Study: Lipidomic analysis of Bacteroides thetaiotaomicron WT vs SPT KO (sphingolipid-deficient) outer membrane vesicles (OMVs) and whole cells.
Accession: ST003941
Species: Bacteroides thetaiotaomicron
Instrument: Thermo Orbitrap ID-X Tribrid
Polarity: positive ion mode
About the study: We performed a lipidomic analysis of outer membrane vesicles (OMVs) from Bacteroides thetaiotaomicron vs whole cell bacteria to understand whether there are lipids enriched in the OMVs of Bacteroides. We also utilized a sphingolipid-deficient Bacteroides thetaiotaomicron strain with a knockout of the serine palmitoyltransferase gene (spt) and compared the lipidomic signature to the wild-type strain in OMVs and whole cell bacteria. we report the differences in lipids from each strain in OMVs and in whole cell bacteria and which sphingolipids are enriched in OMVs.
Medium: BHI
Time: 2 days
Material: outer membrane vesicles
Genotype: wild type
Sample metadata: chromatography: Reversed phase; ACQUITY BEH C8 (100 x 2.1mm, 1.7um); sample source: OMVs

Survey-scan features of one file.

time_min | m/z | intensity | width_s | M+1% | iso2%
0.41 | 266.161 | 4.1e5 | 2 | - | -
0.42 | 246.181 | 8.5e5 | 2 | 14 | -
0.42 | 232.140 | 4.7e5 | 2 | - | -
0.42 | 373.245 | 3.5e5 | 2 | - | -
0.44 | 226.952 | 6.8e6 | 1 | - | -
0.44 | 444.930 | 5.1e6 | 2 | - | -
0.44 | 430.914 | 4.7e6 | 1 | - | -
0.44 | 240.967 | 4.6e6 | 1 | - | -
0.44 | 580.905 | 4.5e6 | 1 | - | -
0.44 | 362.927 | 2.9e6 | 1 | - | -
0.44 | 376.942 | 2.9e6 | 1 | - | -
0.44 | 498.901 | 2.8e6 | 1 | - | -
0.44 | 458.945 | 2.4e6 | 1 | - | -
0.44 | 390.958 | 1.0e6 | 1 | - | -
0.44 | 242.925 | 9.5e5 | 1 | - | -
0.44 | 254.983 | 9.5e5 | 1 | - | -
0.44 | 280.092 | 2.6e6 | 2 | 8 | -
0.45 | 270.156 | 4.4e6 | 2 | 13 | -
0.46 | 490.653 | 7.8e5 | 1 | - | -
0.46 | 430.697 | 7.7e5 | 1 | - | -
0.46 | 432.694 | 7.5e5 | 1 | - | -
0.46 | 782.443 | 5.7e5 | 1 | - | -
0.46 | 372.738 | 5.6e5 | 1 | - | -
0.46 | 780.446 | 4.7e5 | 1 | - | -
0.46 | 767.577 | 4.4e5 | 1 | - | -
0.46 | 784.440 | 4.4e5 | 1 | - | -
0.46 | 772.532 | 4.1e5 | 1 | - | -
0.46 | 434.691 | 4.1e5 | 1 | - | -
0.46 | 228.146 | 4.1e5 | 2 | - | -
0.46 | 762.621 | 4.0e5 | 1 | - | -
0.46 | 777.488 | 3.9e5 | 1 | - | -
0.46 | 770.535 | 3.7e5 | 1 | - | -
0.46 | 765.580 | 3.7e5 | 1 | - | -
0.46 | 769.574 | 3.6e5 | 1 | - | -
0.46 | 258.110 | 2.0e6 | 3 | 9 | -
0.46 | 286.151 | 5.2e5 | 2 | 12 | -
0.46 | 244.129 | 3.9e5 | 3 | 12 | 8
0.47 | 288.203 | 3.8e5 | 2 | - | -
0.48 | 235.119 | 3.3e6 | 2 | 12 | 2
0.48 | 236.113 | 7.6e5 | 3 | 10 | -
0.51 | 254.161 | 3.5e6 | 4 | 12 | 1
0.52 | 320.172 | 5.1e5 | 3 | 17 | -
0.55 | 268.104 | 2.2e6 | 3 | 12 | -
0.55 | 256.177 | 4.2e5 | 2 | 11 | -
0.56 | 252.109 | 8.4e5 | 2 | 10 | -
0.56 | 346.970 | 4.4e5 | 2 | 7 | -
0.58 | 251.150 | 7.6e5 | 2 | 14 | -
0.59 | 288.203 | 1.9e6 | 2 | 11 | -
0.59 | 450.246 | 6.2e5 | 2 | 21 | -
0.60 | 521.270 | 3.7e5 | 2 | 18 | -
0.60 | 436.217 | 2.1e6 | 2 | 16 | -
0.60 | 279.134 | 5.7e5 | 2 | 19 | -
0.60 | 571.266 | 4.9e5 | 2 | 35 | -
0.60 | 417.246 | 4.8e5 | 2 | - | -
0.60 | 301.116 | 3.9e5 | 2 | 20 | -
0.61 | 414.235 | 1.3e6 | 2 | 18 | -
0.61 | 511.324 | 8.9e5 | 2 | 24 | -
0.61 | 351.164 | 6.5e5 | 2 | - | -
0.62 | 308.158 | 1.2e6 | 2 | 17 | -
0.62 | 304.177 | 8.5e5 | 3 | 14 | -
0.62 | 546.770 | 5.4e5 | 2 | 63 | -
0.62 | 348.189 | 5.2e5 | 2 | 18 | -
0.62 | 497.272 | 5.1e5 | 2 | - | -
0.62 | 703.339 | 5.0e5 | 2 | 26 | -
0.62 | 525.303 | 4.1e5 | 2 | - | -
0.62 | 493.238 | 3.9e5 | 3 | - | -
0.62 | 440.250 | 3.8e5 | 2 | - | -
0.62 | 598.331 | 3.7e5 | 2 | - | -
0.62 | 246.206 | 4.5e6 | 2 | 14 | -
0.62 | 229.155 | 3.8e6 | 2 | 10 | -
0.62 | 476.307 | 2.6e6 | 1 | - | -
0.62 | 278.233 | 2.5e6 | 2 | 15 | -
0.62 | 520.333 | 2.0e6 | 2 | - | -
0.62 | 260.222 | 1.9e6 | 2 | 15 | -
0.62 | 432.280 | 1.7e6 | 1 | 17 | -
0.62 | 564.359 | 1.5e6 | 2 | 29 | -
0.62 | 261.123 | 1.5e6 | 2 | - | -
0.62 | 504.265 | 1.4e6 | 2 | 19 | -
0.62 | 270.192 | 1.4e6 | 2 | 12 | -
0.62 | 326.207 | 1.2e6 | 2 | 16 | -
0.62 | 548.291 | 1.1e6 | 2 | 21 | -
0.62 | 698.409 | 1.1e6 | 2 | 41 | -
0.62 | 350.205 | 1.0e6 | 2 | - | -
0.62 | 460.239 | 8.5e5 | 2 | - | -
0.62 | 527.282 | 7.7e5 | 2 | 19 | -
0.62 | 251.137 | 7.5e5 | 2 | - | -
0.62 | 608.385 | 7.3e5 | 2 | - | -
0.62 | 228.196 | 7.2e5 | 2 | - | -
0.62 | 488.251 | 7.0e5 | 2 | 32 | 19
0.62 | 427.255 | 7.0e5 | 2 | - | -
0.62 | 549.265 | 6.6e5 | 2 | - | -
0.62 | 442.266 | 6.4e5 | 2 | - | -
0.62 | 388.254 | 6.3e5 | 2 | - | -
0.62 | 535.251 | 6.2e5 | 2 | - | -
0.62 | 380.193 | 6.1e5 | 2 | - | -
0.62 | 511.251 | 6.1e5 | 2 | - | -
0.62 | 534.312 | 6.0e5 | 2 | - | -
0.62 | 231.170 | 6.0e5 | 2 | - | -
0.62 | 531.277 | 5.9e5 | 2 | - | -
0.62 | 264.217 | 5.7e5 | 2 | - | -
0.62 | 416.213 | 5.4e5 | 2 | - | -
0.62 | 371.229 | 5.4e5 | 2 | - | -
0.62 | 681.357 | 5.3e5 | 2 | 41 | -
0.62 | 553.260 | 5.0e5 | 2 | - | -
0.62 | 399.235 | 5.0e5 | 2 | - | -
0.62 | 610.320 | 4.8e5 | 2 | - | -
0.62 | 568.274 | 4.6e5 | 2 | - | -
0.62 | 400.184 | 4.6e5 | 2 | 23 | -
0.62 | 428.250 | 4.5e5 | 2 | - | -
0.62 | 532.311 | 4.4e5 | 1 | - | -
0.62 | 490.286 | 4.4e5 | 1 | - | -
0.62 | 510.329 | 4.2e5 | 2 | - | -
0.62 | 519.254 | 4.1e5 | 2 | - | -
0.62 | 511.287 | 3.8e5 | 2 | - | -
0.62 | 543.277 | 3.8e5 | 2 | - | -
0.62 | 464.248 | 3.8e5 | 2 | - | -
0.62 | 282.142 | 3.7e5 | 2 | - | -
0.62 | 405.213 | 3.7e5 | 2 | - | -
0.62 | 456.246 | 3.7e5 | 2 | - | -
0.62 | 618.323 | 3.7e5 | 2 | 33 | -
0.62 | 449.237 | 3.6e5 | 2 | - | -
0.62 | 415.254 | 3.5e5 | 1 | - | -
0.63 | 479.256 | 3.7e5 | 2 | - | -
0.65 | 360.192 | 5.1e5 | 2 | 22 | -
2.39 | 246.206 | 4.2e5 | 30 | 14 | -
2.39 | 278.233 | 3.9e5 | 26 | 15 | -
2.69 | 245.128 | 2.4e6 | 7 | 16 | 1
2.69 | 267.110 | 1.2e6 | 8 | 15 | -
2.73 | 306.264 | 3.7e5 | 9 | 19 | -
2.73 | 274.238 | 3.5e5 | 16 | 17 | -
2.89 | 566.312 | 7.1e5 | 3 | 57 | -
2.91 | 306.264 | 4.9e5 | 5 | 15 | -
2.91 | 274.238 | 3.8e5 | 5 | 15 | -
3.00 | 553.335 | 4.5e5 | 4 | 28 | 5
3.05 | 320.280 | 8.4e5 | 4 | 17 | 2
3.06 | 288.253 | 5.6e5 | 5 | 16 | -
3.13 | 309.227 | 5.4e5 | 7 | 15 | -
3.13 | 320.279 | 5.0e5 | 2 | 19 | -
3.14 | 657.397 | 1.1e6 | 3 | 38 | 7
3.21 | 450.234 | 1.8e6 | 2 | 23 | 3
3.21 | 433.207 | 7.2e5 | 2 | 22 | 4
3.22 | 542.806 | 4.6e5 | 2 | 60 | -
3.23 | 688.373 | 5.4e5 | 5 | 83 | -
3.27 | 486.327 | 5.8e5 | 3 | 22 | 4
3.27 | 334.295 | 1.1e6 | 3 | 19 | -
3.28 | 302.269 | 5.8e5 | 3 | 16 | -
3.29 | 530.354 | 1.1e6 | 3 | 27 | 4
3.29 | 283.142 | 3.9e5 | 2 | 15 | -
3.29 | 731.858 | 5.3e5 | 3 | 86 | -
3.30 | 574.380 | 1.3e6 | 3 | 27 | 6
3.31 | 776.425 | 3.6e5 | 2 | 86 | -
3.31 | 542.354 | 3.5e5 | 3 | 24 | -
3.32 | 618.406 | 1.3e6 | 3 | 31 | 7
3.32 | 586.380 | 3.5e5 | 4 | 31 | 26
3.33 | 662.432 | 1.3e6 | 3 | 34 | 7
3.33 | 503.772 | 4.6e5 | 2 | 55 | -
3.33 | 630.406 | 3.9e5 | 3 | 34 | -
3.33 | 399.178 | 3.5e5 | 2 | 18 | -
3.34 | 317.126 | 1.0e6 | 2 | 19 | -
3.34 | 295.144 | 5.8e5 | 2 | 19 | -
3.35 | 706.459 | 1.1e6 | 3 | 30 | 9
3.35 | 966.530 | 8.2e5 | 2 | 55 | 17
3.35 | 750.485 | 5.6e5 | 3 | 37 | 10
3.37 | 367.269 | 6.1e5 | 5 | 19 | 3
3.37 | 268.188 | 5.9e5 | 4 | 13 | -
3.37 | 384.296 | 5.9e5 | 5 | 18 | -
3.39 | 552.265 | 4.7e5 | 3 | 26 | -
3.41 | 717.388 | 1.1e6 | 2 | 77 | -
3.44 | 348.311 | 7.7e5 | 3 | 19 | -
3.46 | 666.334 | 1.1e6 | 2 | 29 | 8
3.47 | 246.243 | 8.9e5 | 3 | 14 | -
3.47 | 652.866 | 6.5e5 | 2 | 68 | -
3.50 | 638.302 | 9.7e5 | 3 | 29 | 7
3.52 | 500.343 | 4.4e5 | 4 | 23 | 5
3.54 | 313.120 | 4.3e6 | 2 | 19 | 1
3.54 | 226.180 | 2.1e6 | 3 | 14 | -
3.54 | 266.173 | 7.0e5 | 3 | 14 | -
3.54 | 339.157 | 4.6e5 | 3 | 19 | -
3.55 | 282.204 | 5.7e6 | 3 | 17 | 1
3.55 | 228.196 | 3.1e6 | 3 | 12 | -
3.55 | 250.178 | 1.9e6 | 3 | 14 | -
3.55 | 279.093 | 7.9e5 | 2 | 19 | -
3.55 | 442.338 | 7.4e5 | 4 | 26 | 4
3.55 | 241.141 | 5.2e5 | 4 | - | -
3.55 | 243.195 | 4.5e5 | 3 | 12 | 5
3.56 | 850.991 | 8.1e6 | 2 | 108 | -
3.56 | 859.504 | 4.9e6 | 2 | 104 | -
3.56 | 861.981 | 1.7e6 | 2 | 100 | -
3.56 | 872.972 | 6.1e5 | 2 | 96 | -
3.56 | 427.267 | 3.7e5 | 4 | 27 | -
3.56 | 869.964 | 3.5e5 | 2 | 122 | -
3.57 | 724.339 | 1.4e6 | 2 | 36 | 9
3.57 | 362.327 | 9.9e5 | 3 | 21 | -
3.57 | 383.183 | 6.9e5 | 2 | 23 | -
3.57 | 378.228 | 3.6e5 | 2 | 24 | -
3.59 | 422.254 | 5.1e5 | 2 | 24 | -
3.61 | 466.280 | 5.1e5 | 2 | 24 | -
3.62 | 365.170 | 6.1e5 | 2 | 15 | -
3.62 | 343.188 | 1.7e6 | 2 | 15 | -
3.62 | 437.194 | 7.2e5 | 2 | 27 | -
